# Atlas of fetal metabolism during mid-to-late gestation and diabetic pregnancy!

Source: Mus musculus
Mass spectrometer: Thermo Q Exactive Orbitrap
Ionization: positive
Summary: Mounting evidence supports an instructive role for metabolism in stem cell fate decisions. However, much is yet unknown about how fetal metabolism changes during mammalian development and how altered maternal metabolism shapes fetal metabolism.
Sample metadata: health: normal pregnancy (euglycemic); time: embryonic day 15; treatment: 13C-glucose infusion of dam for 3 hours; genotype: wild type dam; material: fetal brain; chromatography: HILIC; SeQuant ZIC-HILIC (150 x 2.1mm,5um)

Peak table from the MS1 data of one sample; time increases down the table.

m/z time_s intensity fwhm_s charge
294.154 238 7.9e4 35 1
118.065 238 6.2e4 22 -
227.138 238 5.7e4 48 -
131.049 238 5.0e4 22 -
248.169 238 4.8e4 182 -
336.191 238 4.7e4 25 -
152.056 238 4.7e4 35 -
326.145 238 4.6e4 28 -
114.070 238 4.2e4 28 -
114.034 238 4.1e4 38 -
207.113 238 4.1e4 22 -
333.110 238 3.5e4 22 -
300.174 238 3.5e4 35 -
212.052 238 3.2e4 134 -
447.357 238 2.8e4 19 -
244.063 238 2.6e4 19 -
170.092 238 2.0e4 44 -
383.180 238 2.0e4 13 -
468.242 238 1.9e4 112 -
114.050 238 1.9e4 25 -
339.140 238 1.6e4 19 -
178.035 238 1.4e4 60 -
113.060 238 1.3e4 25 -
118.068 238 1.3e4 44 -
110.071 238 1.1e4 28 -
191.127 238 1.1e4 25 -
166.080 241 2.1e5 22 -
228.231 241 1.5e5 45 1
166.143 241 1.5e5 22 -
167.083 241 1.2e5 22 -
210.050 241 1.0e5 29 -
413.122 241 9.5e4 44 1
166.092 241 7.8e4 32 -
166.076 241 6.1e4 22 -
190.086 241 5.9e4 22 -
166.097 241 5.7e4 22 -
149.080 241 4.3e4 35 -
437.169 241 3.2e4 22 -
352.123 241 2.6e4 41 -
91.054 241 2.5e4 28 -
